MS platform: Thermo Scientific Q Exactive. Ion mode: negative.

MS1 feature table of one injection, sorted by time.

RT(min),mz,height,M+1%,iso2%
17.21,447.967,1.2e5,-,-
17.22,606.942,3.7e5,-,-
17.22,181.087,3.2e5,-,-
17.22,346.011,3.0e5,-,-
17.22,442.964,2.9e5,-,-
17.22,263.148,2.8e5,-,-
17.22,573.956,2.5e5,-,-
17.22,770.947,2.3e5,-,-
17.22,197.049,2.1e5,-,-
17.22,478.975,2.1e5,-,-
17.22,435.952,1.8e5,-,-
17.22,213.086,1.6e5,-,-
17.22,265.075,1.5e5,-,-
17.22,838.956,1.4e5,-,-
17.22,307.003,1.3e5,-,-
17.22,212.090,1.3e5,-,-
17.23,693.440,2.9e5,-,-
17.23,660.956,2.6e5,-,-
17.23,568.010,2.0e5,-,-
17.23,137.028,1.9e5,-,-
17.23,744.912,1.8e5,-,-
17.23,481.953,1.8e5,-,-
17.23,734.441,1.7e5,-,-
17.23,636.464,1.6e5,-,-
17.23,826.914,1.5e5,-,-
17.23,712.935,1.2e5,-,-
17.23,185.076,1.1e5,-,-
17.23,775.443,6.9e4,-,-
17.24,610.936,3.4e5,-,-
17.24,717.966,2.7e5,-,-
17.24,525.468,2.6e5,-,-
17.24,522.954,2.5e5,-,-
17.24,659.980,2.2e5,-,-
17.24,756.953,2.0e5,-,-
17.24,221.031,1.8e5,-,-
17.24,607.973,1.5e5,-,-
17.24,589.930,1.2e5,-,-
17.25,120.020,2.4e5,-,-
17.25,510.016,2.0e5,-,-
17.25,650.013,1.4e5,-,-
17.25,495.006,1.3e5,-,-
17.25,142.966,1.2e5,-,-
17.26,599.958,3.8e5,-,-
17.26,676.965,3.5e5,-,-
17.26,647.943,2.4e5,-,-
17.26,517.453,2.3e5,-,-
17.26,180.041,2.1e5,-,-
17.26,563.957,2.1e5,-,-
17.26,201.020,1.9e5,-,-
17.26,595.993,1.4e5,-,-
17.26,741.928,7.1e4,-,-
17.27,594.961,3.7e5,-,-
17.27,602.976,2.7e5,-,-
17.27,512.958,2.6e5,-,-
17.27,918.979,2.6e5,-,-
17.27,729.947,2.3e5,-,-
17.27,236.065,2.0e5,-,-
17.27,794.966,1.9e5,-,-
17.27,180.038,1.9e5,-,-
17.27,682.938,1.8e5,-,-
17.28,561.975,2.8e5,-,-
17.28,568.985,2.3e5,-,-
17.28,942.998,2.1e5,-,-
17.28,745.919,1.9e5,-,-
17.28,642.981,1.6e5,-,-
17.28,199.170,1.4e5,-,-
17.28,701.456,1.2e5,-,-
17.29,664.984,3.6e5,-,-
17.29,651.937,3.4e5,-,-
17.29,758.968,2.8e5,-,-
17.29,155.032,1.3e5,-,-
17.29,860.938,2.2e5,-,-
17.29,764.940,2.1e5,-,-
17.29,121.014,2.1e5,-,-
17.29,225.994,1.9e5,-,-
17.29,840.971,1.6e5,-,-
17.29,292.011,7.9e4,-,-
17.30,741.955,2.9e5,-,-
17.30,551.975,2.6e5,-,-
17.30,615.953,2.0e5,-,-
17.30,484.467,2.0e5,-,-
17.31,868.926,3.6e5,-,-
17.31,635.963,3.5e5,-,-
17.31,560.978,2.8e5,-,-
17.31,968.469,2.7e5,-,-
17.31,759.468,2.4e5,-,-
17.31,681.948,2.2e5,-,-
17.32,816.444,2.0e5,-,-
17.32,724.984,2.0e5,-,-
17.32,643.979,1.9e5,-,-
17.32,541.979,1.5e5,-,-
17.33,782.956,2.5e5,-,-
17.33,799.969,1.9e5,-,-
17.34,733.940,4.1e5,-,-
17.34,582.980,3.1e5,-,-
17.34,742.959,3.0e5,-,-
17.34,413.003,2.7e5,-,-
17.34,427.300,1.6e5,-,-
17.34,878.962,1.5e5,-,-
17.34,122.033,1.5e5,-,-
17.35,475.950,4.1e5,-,-
17.35,731.013,4.0e5,-,-
17.35,730.477,3.6e5,-,-
17.35,628.965,3.6e5,-,-
17.35,950.927,3.3e5,-,-
17.35,330.989,3.2e5,-,-
17.35,464.471,2.8e5,-,-
17.35,396.972,2.7e5,-,-
17.35,492.007,2.1e5,-,-
17.35,292.003,2.0e5,-,-
17.35,546.963,1.8e5,-,-
17.35,226.028,1.8e5,-,-
17.36,640.458,3.7e5,-,-
17.36,599.456,2.9e5,-,-
17.36,746.987,2.7e5,-,-
17.36,248.997,2.6e5,-,-
17.36,263.149,2.6e5,-,-
17.36,140.009,2.5e5,-,-
17.36,677.496,2.5e5,-,-
17.36,909.924,2.4e5,-,-
17.36,823.959,2.2e5,-,-
17.36,846.943,1.8e5,-,-
17.37,636.494,4.0e5,-,-
17.37,927.468,3.8e5,-,-
17.37,345.219,3.3e5,-,-
17.37,644.973,3.2e5,-,-
17.37,562.970,2.4e5,-,-
17.37,655.959,2.2e5,-,-
17.37,101.061,9.9e4,-,-
17.38,513.489,4.1e5,-,-
17.38,428.014,3.3e5,-,-
17.38,722.950,3.1e5,-,-
17.38,493.492,2.8e5,-,-
17.38,390.001,2.3e5,-,-
17.38,813.016,2.3e5,-,-
17.38,753.937,2.3e5,-,-
17.38,171.027,2.2e5,-,-
17.38,726.976,1.5e5,-,-
17.39,774.942,4.1e5,52,-
17.39,180.932,2.9e5,-,-
17.40,344.810,3.5e5,-,-
17.41,751.983,4.1e5,-,-
17.41,82.003,2.2e5,-,-
17.41,495.006,1.6e5,-,-
17.41,197.049,8.3e4,-,-
17.42,587.977,3.3e5,-,-
17.42,344.813,3.0e5,-,-
17.42,751.969,2.9e5,-,-
17.42,968.968,2.3e5,-,-
17.42,225.994,1.7e5,-,-
17.42,493.340,9.4e4,-,-
17.43,714.955,3.6e5,-,-
17.43,782.957,3.3e5,-,-
17.43,710.969,3.2e5,-,-
17.43,833.984,2.6e5,-,-
17.43,987.013,2.2e5,-,-
17.43,389.006,2.0e5,-,-
17.43,426.737,1.8e5,-,-
17.43,410.722,1.6e5,-,-
17.43,551.447,3.1e5,-,-
17.43,692.974,3.0e5,-,-
17.43,898.445,2.7e5,-,-
17.43,115.076,2.5e5,-,-
17.43,979.948,2.1e5,87,-
17.43,633.979,2.1e5,-,-
17.44,628.965,3.8e5,-,-
17.44,144.024,3.7e5,-,-
17.44,717.018,3.6e5,-,-
17.44,511.026,3.3e5,-,-
17.44,374.006,2.5e5,-,-
17.44,82.003,2.4e5,-,-
17.44,592.977,2.2e5,-,-
17.44,897.497,2.2e5,-,-
17.44,857.936,2.1e5,-,-
17.44,664.970,2.1e5,-,-
17.44,996.990,1.9e5,-,-
17.44,973.027,1.8e5,-,-
17.44,771.478,1.8e5,-,-
17.44,740.501,1.5e5,-,-
17.44,691.186,8.6e4,-,-
17.45,554.015,3.9e5,-,-
17.45,636.994,3.6e5,-,-
17.45,674.981,3.5e5,-,-
17.45,669.966,3.3e5,-,-
17.45,563.013,3.3e5,-,-
17.45,521.967,3.0e5,-,-
17.45,838.043,2.4e5,-,-
17.45,582.968,2.2e5,-,-
17.45,551.443,2.2e5,-,-
17.45,741.982,2.1e5,-,-
17.45,604.958,2.1e5,-,-
17.45,292.003,1.9e5,-,-
17.45,752.484,1.9e5,-,-
17.45,717.994,1.8e5,-,-
17.45,812.479,9.0e4,-,-
17.45,632.528,8.6e4,-,-
17.46,640.458,4.2e5,-,-
17.46,891.025,4.0e5,61,-
17.46,903.508,2.8e5,-,-
17.46,345.222,2.8e5,-,-
17.46,804.953,2.7e5,-,-
17.46,686.962,2.4e5,-,-
17.46,756.041,2.3e5,-,-
17.46,504.996,2.2e5,-,-
17.46,728.020,1.9e5,-,-
17.46,550.624,1.9e5,-,-
17.46,677.465,1.7e5,-,-
17.46,464.471,1.6e5,-,-
17.46,878.959,9.1e4,-,-
17.46,292.011,8.8e4,-,-
17.47,669.980,4.1e5,-,-
17.47,623.983,4.0e5,-,-
17.47,550.619,3.0e5,-,-
17.47,210.000,2.8e5,-,-
17.47,850.525,2.7e5,-,-
17.47,525.467,2.6e5,-,-
17.47,811.978,2.4e5,-,-
17.47,124.002,2.4e5,-,-
17.47,410.003,2.2e5,-,-
17.47,701.024,2.1e5,-,-
17.47,715.983,2.1e5,-,-
17.47,645.960,1.9e5,-,-
17.47,824.961,1.9e5,-,-
17.47,480.966,1.7e5,-,-
17.47,682.963,8.2e4,-,-
17.48,603.971,3.7e5,-,-
17.48,619.020,2.9e5,-,-
17.48,140.991,2.7e5,-,-
17.48,781.003,2.7e5,-,-
17.48,799.046,2.7e5,-,-
17.48,587.964,2.7e5,-,-
17.48,636.019,2.7e5,-,-
17.48,551.975,2.3e5,-,-
17.48,816.444,2.2e5,-,-
17.48,840.972,2.2e5,-,-
17.48,734.440,1.9e5,-,-
17.49,845.465,4.1e5,116,-
17.49,799.968,2.6e5,-,-
17.49,141.053,1.3e5,-,-
17.50,857.447,2.5e5,-,-
17.50,118.969,2.3e5,-,-
17.50,322.001,2.2e5,-,-
17.50,155.032,2.1e5,-,-
17.50,573.956,1.7e5,-,-
17.50,307.998,1.5e5,-,-
17.51,342.979,3.8e5,-,-
17.51,404.004,3.1e5,-,-
17.51,868.925,2.7e5,-,-
17.51,561.975,2.5e5,-,-
17.51,606.999,1.7e5,-,-
17.51,478.975,1.5e5,-,-
17.51,180.041,1.3e5,-,-
17.52,594.961,3.9e5,-,-
17.52,610.936,3.5e5,-,-
17.52,548.957,3.5e5,-,-
17.52,558.454,2.6e5,-,-
17.52,712.963,2.5e5,-,-
17.52,688.946,2.4e5,-,-
17.52,744.911,2.2e5,-,-
17.52,236.065,2.1e5,-,-
17.52,569.934,2.1e5,-,-
17.52,245.997,2.0e5,-,-
17.52,121.014,1.9e5,-,-
17.52,340.990,1.8e5,-,-
17.52,492.006,1.8e5,-,-
17.52,826.914,1.6e5,-,-
17.52,422.969,1.6e5,-,-
17.52,404.998,1.6e5,-,-
17.52,171.027,1.5e5,-,-
17.52,137.028,1.4e5,-,-
17.52,756.954,1.3e5,-,-
17.52,647.942,1.3e5,-,-
17.52,764.940,1.3e5,-,-
17.52,362.988,1.2e5,-,-
17.53,536.948,2.9e5,-,-
17.53,517.955,2.1e5,-,-
17.53,120.020,1.7e5,-,-
17.53,411.253,1.6e5,-,-
17.53,533.950,1.4e5,-,-
17.54,495.946,2.1e5,45,-
17.54,512.958,1.5e5,-,-
17.54,606.942,1.5e5,-,-
17.54,328.000,1.5e5,-,-
17.54,528.932,1.5e5,-,-
17.54,264.008,1.4e5,-,-
17.54,227.005,1.4e5,-,-
17.54,524.938,1.2e5,-,-
17.54,682.937,1.1e5,-,-
17.55,662.909,2.3e5,-,-
17.55,130.060,1.7e5,-,-
17.55,454.945,1.6e5,-,-
17.55,138.988,1.5e5,-,-
17.55,517.452,1.4e5,-,-
17.55,240.992,1.1e5,-,-
17.55,510.944,1.0e5,-,-
17.55,307.002,9.2e4,-,-
17.56,196.983,2.9e5,-,-
17.56,412.967,2.6e5,-,-
17.56,614.929,2.0e5,-,-
17.56,533.986,2.0e5,-,-
17.56,365.964,1.4e5,-,-
17.56,329.175,1.2e5,-,-
17.56,155.065,1.2e5,-,-
17.56,654.921,9.4e4,-,-
17.56,239.997,7.3e4,-,-
17.57,196.994,4.0e5,-,-
17.57,384.951,3.9e5,-,-
17.57,540.913,3.8e5,-,-
17.57,466.954,3.3e5,-,-
17.57,436.928,2.6e5,-,-
17.57,232.979,2.5e5,-,-
17.57,330.964,2.2e5,-,-
17.57,532.925,2.2e5,-,-
17.57,232.925,1.8e5,-,-
17.57,232.965,1.7e5,-,-
17.57,580.905,1.5e5,-,-
17.57,575.988,1.4e5,-,-
17.57,498.902,1.4e5,-,-
17.57,96.977,1.4e5,-,-
17.57,600.934,1.3e5,-,-
17.57,380.935,1.3e5,-,-
17.57,533.977,1.2e5,-,-
17.57,552.928,1.2e5,-,-
17.57,280.969,1.2e5,-,-
17.57,592.947,1.0e5,-,-
17.57,173.957,1.0e5,-,-
17.57,155.947,8.8e4,-,-
17.57,322.950,8.3e4,-,-
17.57,462.938,8.1e4,-,-
17.58,458.910,3.7e5,-,-
17.58,101.981,3.5e5,-,-
17.58,205.974,2.4e5,-,-
17.58,298.932,2.1e5,-,-
17.58,450.923,1.8e5,-,-
17.58,518.931,1.7e5,-,-
17.58,329.980,1.6e5,-,-
17.58,388.922,1.5e5,-,-
17.58,248.960,1.5e5,-,-
17.58,482.871,1.5e5,-,-
17.58,314.969,1.4e5,-,-
17.58,564.874,1.4e5,-,-
17.58,470.925,1.4e5,-,-
17.58,438.907,1.2e5,-,-
17.58,646.877,1.2e5,-,-
17.58,95.010,9.1e4,-,-
17.58,435.944,8.7e4,-,-
17.58,205.064,7.8e4,-,-
17.58,490.915,7.7e4,-,-
17.58,588.835,7.3e4,-,-
17.58,517.947,7.2e4,-,-
17.58,402.917,6.0e4,-,-
17.58,158.939,1.9e5,-,-
17.58,354.925,1.9e5,-,-
17.58,416.900,1.7e5,-,-
17.58,117.929,1.5e5,-,-
17.58,369.972,1.4e5,-,-
17.58,99.926,9.6e4,-,-
17.58,176.044,9.4e4,-,-
17.58,178.980,8.1e4,-,-
17.58,287.969,6.7e4,-,-
17.58,612.797,6.2e4,-,-
17.58,158.995,5.3e4,-,-
17.59,206.975,9.1e4,-,-
17.59,94.951,7.8e4,-,-
17.59,412.883,6.9e4,-,-
17.59,236.953,6.3e4,-,-
17.59,328.796,6.2e4,-,-
17.59,138.970,5.7e4,-,-
17.59,104.035,5.2e4,-,-
17.59,494.886,5.0e4,-,-
17.60,334.896,3.4e5,-,-
17.60,98.975,2.8e5,-,-
17.60,201.020,2.6e5,-,-
17.60,306.919,1.7e5,-,-
17.60,179.976,1.5e5,-,-
17.60,246.857,1.5e5,-,-
17.60,346.912,9.4e4,-,-
17.60,238.958,7.2e4,-,-
17.60,354.950,6.7e4,-,-
17.60,392.881,6.6e4,-,-
17.60,156.928,6.1e4,-,-
17.60,520.910,5.9e4,-,-
17.60,180.977,5.8e4,-,-
17.60,542.892,5.8e4,-,-
17.60,190.955,5.2e4,-,-
17.61,220.945,4.1e5,-,-
17.61,144.975,3.9e5,-,-
17.61,400.868,2.3e5,-,-
17.61,198.966,1.7e5,-,-
17.61,101.011,1.6e5,-,-
17.61,142.075,1.5e5,-,-
17.61,326.909,1.4e5,-,-
17.61,312.914,7.8e4,-,-
17.61,299.006,7.7e4,-,-
17.61,347.886,7.3e4,-,-
17.61,440.886,6.6e4,-,-
17.61,284.962,5.4e4,-,-
17.61,212.090,4.9e4,-,-
17.61,141.194,4.0e4,-,-
17.62,240.947,4.0e5,-,-
